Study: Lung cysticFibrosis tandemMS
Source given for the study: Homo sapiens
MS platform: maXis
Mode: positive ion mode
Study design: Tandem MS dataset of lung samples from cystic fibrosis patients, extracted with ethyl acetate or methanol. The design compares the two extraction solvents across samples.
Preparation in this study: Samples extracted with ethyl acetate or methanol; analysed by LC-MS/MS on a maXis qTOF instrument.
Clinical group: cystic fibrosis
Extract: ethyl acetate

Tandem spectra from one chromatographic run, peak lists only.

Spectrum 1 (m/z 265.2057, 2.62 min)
265.2028 <100>
263.1257 <10>
263.0592 <6>
259.9545 <8>
256.1991 <6>
248.0115 <5>
244.1805 <32>
242.9307 <6>
239.2331 <6>
235.1744 <20>
234.0548 <7>
232.0745 <5>
230.1056 <7>
225.0157 <5>
224.0557 <6>
214.1643 <7>
209.1167 <5>
208.0363 <6>
206.1724 <6>
205.8726 <6>
205.1624 <13>
198.1573 <9>
182.9256 <7>
178.9196 <6>
161.0967 <7>
138.0988 <9>
130.0484 <6>
121.0986 <6>

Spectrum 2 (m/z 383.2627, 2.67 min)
383.2569 <78>
381.6987 <12>
367.1932 <12>
364.0054 <15>
322.8984 <10>
313.2088 <10>
312.0550 <10>
308.8860 <9>
305.2157 <12>
304.7159 <32>
304.2130 <100>
300.2166 <12>
296.9305 <10>
295.1946 <13>
295.1365 <12>
292.0310 <11>
291.3480 <11>
268.1953 <10>
244.3095 <10>
244.0048 <12>
242.1437 <15>
234.0609 <9>
225.1500 <9>
187.1446 <11>
159.1230 <12>
158.1483 <14>
158.1157 <12>
156.1356 <14>

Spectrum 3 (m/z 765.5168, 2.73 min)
765.5084 <100>
763.5347 <5>
761.7611 <4>
705.4579 <12>
704.4593 <18>
688.4623 <5>
635.7555 <4>
609.4280 <5>
608.4195 <10>
607.4106 <9>
592.4025 <7>
574.4025 <6>
547.3705 <14>
546.3612 <45>
530.4452 <5>
530.3699 <10>
528.3492 <13>
526.3521 <4>
444.3048 <9>
436.3109 <5>
435.3174 <13>
434.3082 <27>
417.2992 <5>
416.2982 <15>
398.2829 <6>
225.1590 <4>
116.1047 <4>
113.0583 <6>

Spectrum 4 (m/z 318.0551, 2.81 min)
318.0518 <100>
316.1876 <5>
297.9252 <7>
289.2024 <5>
275.0514 <7>
274.8831 <6>
273.1508 <7>
271.9651 <9>
259.9064 <5>
253.0721 <6>
250.9182 <7>
244.0421 <5>
242.1097 <7>
241.0954 <7>
237.9824 <6>
235.0908 <5>
200.9101 <8>
199.0308 <6>
194.9123 <7>
165.0703 <7>
159.0703 <5>
156.1406 <7>

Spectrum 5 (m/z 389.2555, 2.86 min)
389.2522 <100>
371.1419 <7>
362.8979 <7>
353.2117 <8>
352.1394 <6>
349.1776 <6>
335.2152 <6>
324.1043 <11>
318.8961 <7>
306.0741 <9>
300.8305 <6>
286.1149 <6>
278.1285 <6>
264.2350 <9>
260.1310 <7>
255.1938 <8>
254.0383 <6>
251.0442 <9>
245.0875 <7>
241.0305 <7>
233.9848 <7>
212.8735 <7>
177.1119 <9>
169.1000 <9>
149.0190 <8>
115.0786 <5>

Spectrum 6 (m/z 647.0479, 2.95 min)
647.0458 <14>
577.0836 <7>
573.8525 <7>
550.2796 <8>
529.7761 <7>
480.5189 <7>
473.7093 <8>
445.2044 <7>
435.9839 <10>
395.0324 <9>
394.9533 <9>
358.9622 <7>
357.9816 <17>
356.9835 <18>
356.2638 <7>
355.9854 <86>
354.9884 <24>
354.9149 <7>
353.9852 <100>
340.9552 <8>
338.9554 <7>
337.1046 <7>
336.9620 <20>
306.9518 <7>
290.1775 <10>
196.1140 <9>
176.9610 <6>
173.0709 <8>

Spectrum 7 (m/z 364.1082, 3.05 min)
364.1040 <10>
362.2190 <9>
362.1047 <12>
361.1617 <10>
339.2229 <9>
321.1845 <9>
305.1558 <11>
304.1002 <9>
279.8597 <9>
278.0352 <27>
277.1736 <9>
277.0338 <66>
276.0433 <22>
275.0374 <100>
261.2584 <9>
259.8903 <9>
250.0901 <12>
232.0689 <18>
211.7515 <10>
201.0793 <10>
200.9806 <10>
162.9704 <12>
160.9733 <54>
158.9766 <49>
133.1017 <9>
130.0710 <9>
127.0550 <11>
115.0544 <17>

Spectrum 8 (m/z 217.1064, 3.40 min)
217.1045 <100>
214.1118 <9>
213.1318 <9>
209.0763 <6>
199.9946 <7>
193.1331 <9>
191.0375 <7>
186.9677 <10>
186.9486 <7>
180.9478 <7>
176.9080 <10>
176.0412 <7>
175.1369 <8>
171.9995 <8>
167.0083 <16>
166.0429 <6>
163.1434 <6>
162.0956 <7>
161.1017 <7>
145.9267 <6>
133.9293 <6>
125.9853 <7>
111.0795 <7>
97.9941 <6>

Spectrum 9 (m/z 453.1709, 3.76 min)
453.1664 <100>
451.2078 <6>
448.3631 <5>
432.1544 <7>
417.2512 <5>
417.0724 <7>
415.2420 <5>
413.8445 <7>
408.3504 <7>
407.1934 <5>
401.8076 <6>
385.0568 <8>
382.8426 <7>
366.8695 <13>
366.0354 <7>
360.2538 <7>
359.2387 <5>
341.2270 <7>
333.2296 <5>
325.3665 <5>
323.2205 <7>
321.0316 <7>
320.2549 <9>
302.3648 <9>
286.9941 <6>
266.7703 <5>
173.0476 <6>
156.9846 <8>

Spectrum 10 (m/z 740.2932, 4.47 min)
715.1358 <3>
695.7696 <4>
635.9703 <3>
616.0004 <3>
608.8614 <4>
598.8051 <3>
588.9243 <3>
577.4608 <4>
500.7537 <3>
469.9147 <3>
434.1204 <3>
409.2204 <5>
408.2189 <5>
407.2190 <10>
374.0640 <4>
359.0582 <7>
358.0537 <41>
357.0594 <14>
356.6709 <3>
356.1826 <3>
356.0573 <100>
347.1874 <4>
325.1435 <3>
294.9961 <3>
269.9605 <3>
254.2759 <4>
249.2032 <3>
161.1521 <4>

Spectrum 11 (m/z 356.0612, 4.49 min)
356.0561 <100>
354.2027 <4>
339.2335 <4>
336.9800 <5>
324.0716 <6>
315.1337 <5>
313.0921 <4>
305.0026 <4>
303.2516 <5>
300.1576 <4>
297.9797 <4>
271.9384 <5>
263.9954 <4>
251.8956 <4>
249.0587 <4>
246.0977 <3>
241.8803 <4>
237.8868 <4>
235.1027 <7>
234.0575 <4>
229.1917 <4>
224.8781 <5>
198.0745 <4>
188.0627 <4>
183.0760 <4>
178.1484 <5>
163.1534 <6>
133.1039 <4>

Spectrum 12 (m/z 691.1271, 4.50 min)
425.9554 <2>
376.7854 <2>
361.0509 <3>
360.0523 <11>
359.0579 <21>
358.0548 <50>
357.1844 <2>
357.0604 <19>
356.2708 <2>
356.0577 <100>
354.6971 <2>
351.8925 <3>
349.2812 <2>
330.9737 <2>
330.0839 <2>
321.0380 <2>
318.7464 <2>
288.8434 <2>
268.2372 <2>
265.8152 <2>
243.7776 <2>
243.1382 <2>
243.1102 <2>
238.8390 <2>
208.0790 <2>
163.9141 <2>
139.9070 <2>
113.0592 <2>

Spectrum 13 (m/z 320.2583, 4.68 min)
320.2538 <100>
318.2145 <4>
317.2109 <4>
301.2197 <4>
298.0455 <3>
286.0040 <3>
283.2048 <4>
268.7202 <5>
263.1497 <4>
254.2540 <4>
252.8759 <4>
247.0913 <4>
189.1590 <5>
181.9448 <3>
180.9345 <6>
177.0776 <4>
168.9397 <5>
151.9872 <4>
127.8907 <4>

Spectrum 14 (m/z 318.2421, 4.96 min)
318.2375 <100>
316.3151 <7>
316.2832 <6>
316.2160 <9>
316.1630 <8>
301.2001 <7>
299.2627 <5>
297.1121 <8>
295.8514 <7>
293.9021 <6>
278.0358 <9>
277.8799 <9>
277.0348 <6>
276.9473 <8>
276.0522 <7>
270.9164 <8>
260.2370 <6>
224.9113 <10>
219.0861 <8>
206.9903 <6>
203.0223 <7>
183.1114 <10>
131.0896 <6>
109.9919 <7>

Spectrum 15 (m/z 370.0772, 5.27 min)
370.0731 <100>
368.1961 <6>
367.2461 <7>
341.2263 <6>
335.1966 <11>
331.1620 <8>
328.3152 <7>
321.2734 <6>
315.3139 <6>
310.2087 <10>
297.9351 <7>
282.9633 <8>
282.2877 <7>
277.2396 <7>
273.2491 <5>
264.2638 <6>
249.9261 <8>
247.2504 <5>
238.2307 <7>
226.8905 <7>
215.0500 <6>
174.8972 <8>
149.1308 <9>
142.9735 <5>

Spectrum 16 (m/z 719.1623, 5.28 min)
674.7349 <6>
650.2534 <6>
638.4512 <7>
634.7316 <6>
626.1744 <6>
614.5889 <6>
510.0656 <6>
494.1730 <5>
458.8280 <5>
442.9904 <8>
425.7667 <6>
417.3479 <6>
394.8660 <5>
388.0837 <6>
375.0695 <6>
374.0680 <16>
373.0762 <11>
372.0712 <85>
371.1951 <7>
371.0723 <33>
371.0303 <7>
370.0719 <100>
338.0913 <7>
318.2571 <7>
288.9179 <7>
277.0409 <6>
226.9534 <11>
208.0504 <6>

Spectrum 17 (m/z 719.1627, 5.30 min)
673.9499 <8>
666.3481 <7>
642.7820 <6>
604.3926 <9>
598.0217 <6>
581.3256 <6>
571.7144 <7>
561.2921 <7>
503.1296 <8>
449.0410 <6>
375.0719 <6>
374.0639 <13>
373.0694 <10>
372.0703 <75>
371.8395 <6>
371.3908 <6>
371.0788 <14>
370.0750 <100>
369.9200 <6>
369.0213 <7>
365.2895 <6>
354.2591 <8>
347.6584 <9>
323.2664 <9>
296.0222 <7>
287.0544 <6>
205.9837 <7>
109.0839 <6>

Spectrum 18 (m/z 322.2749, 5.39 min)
322.2728 <100>
320.2282 <13>
320.0801 <5>
314.9292 <7>
307.0667 <6>
303.1329 <8>
302.2188 <7>
297.1357 <6>
284.9247 <7>
282.8464 <6>
281.2159 <7>
265.2481 <7>
261.1586 <9>
261.1201 <5>
254.9461 <7>
227.9497 <8>
221.7802 <10>
216.8921 <5>
212.8966 <8>
201.0285 <8>
190.9275 <7>
186.9350 <6>
174.0249 <6>
168.9602 <7>
166.2044 <5>
151.1469 <5>
149.1308 <6>
113.9622 <5>

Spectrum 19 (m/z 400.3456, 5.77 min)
400.3405 <100>
398.1784 <7>
358.1570 <10>
341.2708 <6>
340.8923 <8>
338.0807 <9>
317.1576 <6>
313.8428 <7>
299.1601 <14>
295.9231 <7>
295.1980 <7>
291.0356 <9>
289.9539 <9>
283.2616 <8>
276.7962 <7>
269.8954 <7>
259.1083 <9>
257.8257 <7>
256.2150 <9>
235.2372 <10>
232.9451 <8>
199.0729 <9>
195.1234 <7>
187.0358 <10>
166.9980 <9>
145.9988 <8>
143.0117 <7>
129.0497 <6>

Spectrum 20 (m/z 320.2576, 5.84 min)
320.2546 <100>
318.2445 <5>
318.0865 <9>
303.0738 <8>
297.8595 <13>
285.8924 <10>
279.1277 <11>
276.8422 <10>
269.8754 <8>
263.9016 <13>
249.0304 <9>
247.1315 <13>
216.8890 <10>
211.8903 <12>
170.0609 <9>
158.9747 <14>

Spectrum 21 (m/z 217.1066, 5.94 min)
217.1047 <100>
215.1311 <6>
201.9915 <9>
200.0030 <7>
194.9456 <11>
190.9853 <5>
188.1284 <6>
184.0655 <9>
181.9903 <7>
178.0769 <5>
177.9309 <6>
164.0824 <7>
160.0806 <5>
153.9802 <5>
149.0798 <7>
140.9091 <6>
136.9205 <5>
135.0159 <9>
115.0992 <6>

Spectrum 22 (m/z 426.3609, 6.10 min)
426.3574 <100>
424.7741 <4>
424.3437 <4>
423.2296 <4>
384.8533 <4>
384.1931 <4>
378.8391 <4>
376.9827 <4>
368.2968 <4>
367.2755 <4>
365.8484 <4>
352.7480 <4>
347.9145 <6>
331.1007 <4>
317.1999 <4>
311.2224 <4>
290.0500 <4>
288.9519 <4>
287.0139 <5>
285.8119 <4>
265.2513 <5>
248.9019 <4>
247.2477 <5>
227.1394 <4>
154.0469 <4>
144.1034 <4>
136.9275 <4>
121.1007 <4>

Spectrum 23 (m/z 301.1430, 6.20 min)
301.1396 <100>
299.2246 <9>
299.1145 <8>
298.2893 <6>
283.1678 <9>
282.2735 <7>
279.0483 <6>
278.8722 <7>
265.2774 <9>
257.2478 <7>
254.1143 <7>
246.9473 <7>
229.0355 <8>
226.9536 <7>
222.8987 <9>
213.0418 <10>
206.8871 <6>
203.1214 <8>
201.0765 <6>
181.1620 <9>
173.0945 <8>
164.0289 <6>
162.9199 <10>
119.0883 <7>

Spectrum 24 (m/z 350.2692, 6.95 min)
350.2660 <100>
348.2449 <6>
335.2915 <6>
333.2400 <5>
325.1436 <9>
312.0266 <6>
308.8927 <5>
308.0087 <6>
305.2913 <6>
305.2597 <10>
305.0167 <5>
304.3014 <5>
304.2611 <22>
275.1964 <7>
250.0832 <7>
221.0490 <13>
220.9277 <7>
207.1132 <9>
194.1127 <15>
191.9046 <8>
172.9950 <9>
165.1110 <8>
138.0659 <7>

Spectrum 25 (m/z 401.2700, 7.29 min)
401.2658 <100>
399.3182 <10>
399.2713 <11>
398.7341 <6>
394.9294 <8>
392.2651 <9>
392.0563 <5>
359.8228 <6>
338.3109 <6>
321.2057 <6>
315.1516 <7>
314.2233 <7>
311.2890 <7>
311.2469 <7>
309.3159 <7>
307.8620 <8>
299.1555 <6>
283.2617 <8>
247.9517 <9>
228.1930 <7>
221.1377 <5>
211.0890 <7>
169.0869 <7>
163.1484 <6>
161.1622 <6>
149.1284 <5>
141.0177 <9>
136.1208 <9>

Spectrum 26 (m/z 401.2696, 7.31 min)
401.2651 <100>
399.3135 <4>
399.2743 <14>
399.2172 <5>
379.2263 <5>
360.9671 <4>
360.9294 <4>
358.3411 <4>
357.3212 <5>
334.2030 <5>
333.8794 <4>
316.3004 <4>
308.1762 <4>
302.2363 <4>
297.1836 <5>
295.2455 <3>
251.9937 <3>
242.1899 <4>
239.2359 <3>
235.0997 <5>
231.0842 <4>
230.2291 <5>
217.0385 <5>
184.0695 <4>
167.0236 <3>
145.0986 <4>
129.9915 <4>
111.1130 <4>

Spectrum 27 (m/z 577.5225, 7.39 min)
577.5183 <6>
575.5005 <7>
575.3972 <13>
575.3477 <6>
530.3820 <7>
524.7869 <6>
516.3530 <7>
513.1031 <6>
461.8202 <5>
451.1765 <5>
443.8073 <6>
413.7992 <8>
385.1693 <8>
364.2327 <6>
327.2310 <6>
303.2470 <6>
302.2434 <100>
302.2086 <8>
301.1339 <16>
297.2419 <7>
295.2045 <6>
272.3094 <5>
268.9970 <5>
264.2703 <6>
240.0397 <8>
219.9263 <6>
122.1252 <6>
96.0169 <5>

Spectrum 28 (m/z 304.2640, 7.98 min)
304.2611 <100>
302.1681 <9>
302.1300 <6>
287.1320 <7>
282.0239 <9>
243.8027 <8>
185.1197 <6>
158.9799 <5>
134.1112 <8>
130.0778 <9>

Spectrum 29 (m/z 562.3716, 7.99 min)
502.2911 <7>
467.7826 <7>
445.0869 <8>
413.3140 <8>
372.6879 <7>
340.7930 <7>
324.1972 <8>
308.1443 <16>
305.1523 <7>
304.2553 <13>
283.2809 <28>
283.1074 <9>
282.2795 <100>
281.6865 <7>
279.1213 <9>
278.2521 <8>
266.2535 <10>
247.2418 <10>
240.2927 <7>
227.2324 <8>
225.9925 <7>
209.1885 <8>
156.0088 <7>
135.1191 <7>
128.1044 <7>
111.1130 <7>
109.1047 <7>
108.9365 <7>

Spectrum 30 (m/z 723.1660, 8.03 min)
585.0503 <3>
584.8663 <3>
584.0280 <4>
583.5259 <11>
583.0243 <31>
582.5226 <39>
541.9572 <3>
451.3965 <3>
446.1913 <3>
445.8930 <3>
443.2586 <3>
442.8110 <3>
442.3907 <6>
441.8879 <20>
441.2936 <5>
441.1960 <4>
366.1833 <3>
310.2572 <6>
305.2491 <3>
304.2559 <7>
303.2462 <5>
302.7590 <3>
302.2537 <7>
301.7526 <26>
301.3758 <4>
301.2520 <100>
184.0731 <3>
158.9623 <4>

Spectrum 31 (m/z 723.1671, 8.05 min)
685.3915 <5>
584.5244 <12>
583.5211 <11>
583.0237 <42>
582.5214 <33>
442.8959 <8>
442.3905 <21>
442.2973 <5>
441.8887 <30>
441.2930 <8>
441.2010 <5>
373.2095 <7>
362.1549 <5>
346.8427 <6>
321.7586 <6>
310.2574 <9>
305.2572 <10>
304.2595 <11>
303.7462 <5>
303.2436 <5>
302.7588 <5>
302.2674 <7>
301.9043 <5>
301.7537 <29>
301.6693 <6>
301.2527 <100>
301.2030 <5>
184.0750 <5>

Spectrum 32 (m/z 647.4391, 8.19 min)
643.3822 <3>
630.6262 <2>
627.4995 <3>
369.1511 <2>
366.1552 <4>
362.2065 <5>
361.2021 <21>
359.7322 <3>
346.1888 <3>
345.1956 <5>
344.2336 <5>
344.1990 <21>
343.1947 <100>
342.9420 <3>
330.9449 <3>
327.2158 <3>
326.7958 <3>
318.1465 <3>
282.8228 <2>
276.3427 <3>
264.2665 <11>
247.1378 <2>
220.1447 <3>
212.0062 <3>
201.0566 <3>
175.0525 <4>
152.9844 <2>
111.9597 <3>

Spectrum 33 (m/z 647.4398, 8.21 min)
630.6158 <4>
583.8757 <4>
540.1432 <3>
533.4044 <4>
368.1815 <4>
365.2627 <3>
363.2192 <4>
362.2095 <10>
361.2037 <32>
347.1871 <4>
345.2774 <4>
345.1981 <6>
344.1981 <35>
343.2619 <4>
343.1952 <100>
335.3680 <4>
330.1565 <3>
317.0937 <3>
285.9364 <4>
282.2859 <3>
265.2682 <3>
264.2187 <3>
227.1334 <3>
174.8632 <4>
159.1054 <4>
157.9206 <3>
156.9944 <4>
155.0213 <4>

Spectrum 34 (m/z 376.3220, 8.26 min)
376.3201 <100>
374.2977 <4>
374.2721 <6>
374.1874 <5>
340.2974 <4>
340.1506 <4>
339.2889 <4>
338.7687 <5>
324.2009 <5>
311.2786 <6>
309.7431 <9>
308.1939 <6>
297.0981 <4>
291.9255 <6>
270.2223 <4>
264.8401 <4>
261.0623 <5>
213.2596 <6>
213.1899 <5>
202.2150 <4>
149.0191 <5>
126.9833 <5>
117.0691 <5>

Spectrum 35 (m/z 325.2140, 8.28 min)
325.2114 <100>
323.2810 <4>
323.2059 <7>
323.1523 <5>
307.3040 <5>
306.2203 <5>
305.2706 <5>
292.8339 <4>
285.2817 <5>
282.2814 <10>
278.9652 <6>
264.2512 <5>
263.2335 <5>
259.9449 <6>
253.1607 <6>
237.9516 <5>
237.0992 <5>
229.0566 <6>
205.1310 <5>
197.1938 <4>
195.9330 <4>
184.1358 <4>
174.9922 <4>
161.1421 <5>
151.1494 <5>
147.0078 <7>
138.9699 <4>
111.0796 <7>

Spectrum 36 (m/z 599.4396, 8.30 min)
599.4370 <18>
596.3781 <8>
584.4482 <7>
583.4482 <11>
510.1472 <8>
501.2931 <8>
461.1797 <7>
447.2556 <9>
355.2142 <10>
341.1863 <12>
338.2090 <41>
337.2055 <98>
324.1867 <8>
323.1916 <7>
321.2346 <9>
321.2080 <9>
321.1241 <7>
320.1948 <38>
319.1936 <100>
304.2564 <7>
303.2162 <9>
297.0879 <7>
273.1705 <7>
271.0832 <9>
258.1230 <9>
184.0845 <8>
157.0468 <9>
141.8341 <7>

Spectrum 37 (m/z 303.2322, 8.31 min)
303.2293 <100>
301.1300 <7>
287.2349 <2>
284.1893 <3>
281.9435 <3>
269.2288 <3>
264.2444 <3>
245.1090 <3>
238.0588 <3>
221.0519 <3>
213.1578 <2>
205.1992 <3>
193.1569 <3>
193.1164 <3>
191.1419 <2>
182.1620 <2>
181.1564 <2>
179.1111 <2>
178.1113 <2>
177.1302 <2>
174.1403 <2>
160.8012 <3>
149.1405 <2>
129.0677 <2>
124.1364 <3>
117.0691 <2>
113.0930 <3>
97.9665 <2>

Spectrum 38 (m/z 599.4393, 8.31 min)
599.4360 <11>
596.3870 <10>
572.9136 <5>
543.3891 <6>
371.2297 <5>
359.2079 <6>
356.2314 <6>
355.2223 <5>
350.1891 <6>
339.2108 <18>
338.2084 <22>
337.2943 <6>
337.2030 <56>
337.1689 <5>
336.6552 <6>
320.1980 <7>
319.7276 <5>
319.2831 <5>
319.1945 <100>
308.1867 <6>
302.8869 <5>
299.1830 <6>
277.0741 <5>
241.0889 <6>
205.1137 <6>
172.9949 <6>
155.9888 <5>
143.1306 <5>

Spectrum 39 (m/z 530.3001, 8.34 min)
508.1711 <9>
466.5222 <10>
461.1790 <9>
437.1099 <9>
432.1782 <10>
358.1640 <10>
357.1895 <8>
325.2223 <8>
295.1976 <9>
277.0362 <27>
276.1467 <8>
276.0407 <17>
275.0381 <57>
257.2632 <24>
256.2626 <100>
248.7323 <9>
246.0006 <10>
238.2491 <10>
210.0466 <9>
196.9980 <12>
196.0887 <11>
180.9583 <11>
174.0799 <10>
160.9724 <29>
159.9769 <11>
158.9763 <35>
156.9967 <9>
129.0704 <9>

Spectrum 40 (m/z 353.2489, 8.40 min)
353.2438 <100>
351.2248 <6>
336.2245 <7>
331.2633 <5>
329.8237 <6>
323.0767 <6>
321.1699 <5>
313.3069 <5>
310.1806 <5>
305.2632 <8>
304.8149 <6>
292.1792 <7>
291.0658 <7>
283.2880 <5>
282.2776 <5>
278.1048 <8>
268.1199 <8>
264.2638 <6>
263.2363 <6>
233.0815 <7>
199.9859 <5>
189.1611 <6>
185.0464 <5>
164.1332 <5>
148.0902 <7>
141.1192 <6>
140.1425 <6>
131.0142 <5>

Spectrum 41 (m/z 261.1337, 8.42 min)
261.1302 <100>
259.2425 <5>
259.1208 <8>
254.0283 <6>
245.2273 <6>
219.2243 <8>
218.8653 <5>
218.1536 <6>
217.1528 <6>
205.9522 <9>
199.1315 <7>
197.8730 <8>
189.0106 <9>
187.0572 <8>
149.0068 <8>
139.0342 <7>
126.1684 <6>
107.0426 <10>

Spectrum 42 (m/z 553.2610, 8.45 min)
553.2558 <100>
551.5039 <9>
551.3534 <17>
551.2172 <6>
550.3347 <5>
546.9655 <4>
536.9844 <4>
536.1041 <5>
529.5600 <6>
484.1535 <5>
481.4911 <5>
473.7951 <4>
460.0984 <5>
419.1646 <4>
414.8116 <5>
412.7895 <5>
412.2018 <5>
378.2696 <5>
375.1226 <5>
348.1664 <4>
319.1869 <5>
307.1465 <5>
295.0163 <6>
293.1807 <4>
285.1124 <5>
281.8998 <4>
158.9664 <6>
119.0903 <5>

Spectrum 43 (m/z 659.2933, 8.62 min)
659.2876 <100>
657.3676 <5>
652.3295 <3>
640.3055 <2>
638.3120 <5>
616.5826 <3>
602.7154 <2>
596.9122 <3>
583.2761 <2>
526.1957 <3>
522.8058 <3>
496.2668 <3>
393.1676 <3>
391.1622 <2>
364.3008 <3>
349.1472 <3>
341.2939 <4>
340.2911 <14>
339.2868 <26>
302.1219 <2>
255.0439 <3>
235.9452 <2>
235.0415 <2>
233.1421 <2>
204.0976 <2>
184.0706 <3>
177.1142 <2>
129.0743 <2>

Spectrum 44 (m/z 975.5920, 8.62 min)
824.6319 <3>
770.8797 <3>
700.3157 <3>
662.3158 <3>
661.2858 <7>
660.6231 <3>
660.4135 <3>
660.2864 <33>
659.3683 <5>
659.2859 <100>
658.3648 <3>
658.0943 <3>
657.9208 <3>
637.2900 <3>
617.8629 <3>
569.5228 <3>
536.6709 <3>
507.4715 <3>
428.8755 <3>
340.2871 <3>
339.2867 <22>
339.1857 <3>
338.1057 <4>
335.1833 <2>
330.2283 <3>
324.1645 <3>
226.9502 <3>
183.0840 <3>

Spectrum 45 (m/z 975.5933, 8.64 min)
975.5822 <16>
926.3582 <6>
835.6717 <5>
814.9249 <6>
794.4614 <5>
662.2978 <9>
661.3007 <16>
660.2873 <91>
659.7813 <8>
659.2847 <100>
659.1559 <6>
645.8917 <5>
637.3047 <7>
618.3027 <6>
405.4035 <5>
349.2027 <8>
346.2089 <7>
341.3140 <5>
340.2928 <5>
340.2489 <5>
340.1866 <5>
339.3340 <5>
339.2865 <36>
339.1782 <6>
337.1149 <7>
336.2665 <6>
306.7559 <6>
265.0856 <5>

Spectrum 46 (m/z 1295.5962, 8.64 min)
982.4993 <4>
981.4893 <5>
977.9348 <3>
974.9495 <4>
850.3844 <3>
830.5552 <3>
690.9489 <3>
679.9169 <3>
678.2922 <3>
669.2826 <3>
665.8642 <3>
661.2982 <9>
660.2891 <34>
659.2831 <100>
657.2214 <3>
654.3400 <3>
649.3447 <4>
638.3191 <3>
637.3121 <3>
632.5222 <3>
581.3581 <3>
581.2419 <3>
571.5801 <4>
511.6523 <3>
473.5783 <3>
352.2234 <4>
345.2027 <3>
253.0682 <3>

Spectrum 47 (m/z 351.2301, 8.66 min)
351.2253 <100>
349.1841 <21>
348.2518 <6>
335.2910 <8>
322.2760 <8>
313.2821 <8>
305.2422 <8>
304.7210 <9>
300.2229 <8>
289.8315 <8>
282.2149 <6>
267.8495 <9>
217.0559 <8>
109.1025 <8>

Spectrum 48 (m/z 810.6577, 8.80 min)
810.6465 <4>
808.5847 <7>
751.5823 <4>
749.4921 <4>
677.8123 <4>
672.6322 <5>
653.6102 <4>
626.7263 <4>
626.5873 <11>
617.5953 <4>
559.7131 <4>
555.4146 <4>
553.2411 <4>
457.8434 <4>
403.8067 <4>
384.9384 <4>
369.9345 <5>
335.8448 <4>
265.2670 <3>
221.1284 <4>
186.0760 <4>
185.0742 <12>
184.0732 <100>
181.8181 <5>
146.9868 <5>
135.0757 <5>
125.0012 <8>
109.1253 <4>

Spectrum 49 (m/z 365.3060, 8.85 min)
365.3014 <100>
363.2747 <4>
363.2328 <5>
363.1648 <4>
362.2305 <4>
354.2213 <4>
354.0079 <6>
344.8335 <4>
333.2215 <4>
327.2237 <5>
324.2935 <4>
317.1889 <4>
314.7841 <6>
308.3821 <5>
303.1187 <3>
301.2065 <4>
298.2368 <4>
281.0588 <6>
264.2669 <3>
263.1942 <6>
250.0895 <4>
247.2565 <6>
195.2121 <5>
143.1043 <4>
107.0364 <6>
94.9399 <5>

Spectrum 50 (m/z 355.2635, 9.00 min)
355.2618 <100>
353.2616 <12>
346.8051 <7>
345.2138 <5>
339.2221 <5>
325.7926 <9>
315.2464 <7>
315.1651 <8>
313.2889 <11>
313.2079 <6>
310.0366 <7>
300.2607 <5>
283.1704 <6>
274.2791 <6>
235.1939 <8>
218.9976 <8>
204.9510 <5>
203.1719 <7>
193.1520 <6>
189.0487 <7>
183.9895 <8>
183.1808 <7>
181.0517 <5>
179.1933 <6>
166.9410 <8>
150.9118 <6>
150.1405 <7>
121.1026 <8>

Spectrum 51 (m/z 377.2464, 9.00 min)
377.2420 <100>
375.1185 <7>
374.0711 <7>
374.0018 <5>
341.2993 <6>
327.2486 <8>
310.8288 <7>
293.1703 <7>
221.8894 <6>
161.9483 <15>
151.0952 <6>
107.0280 <8>
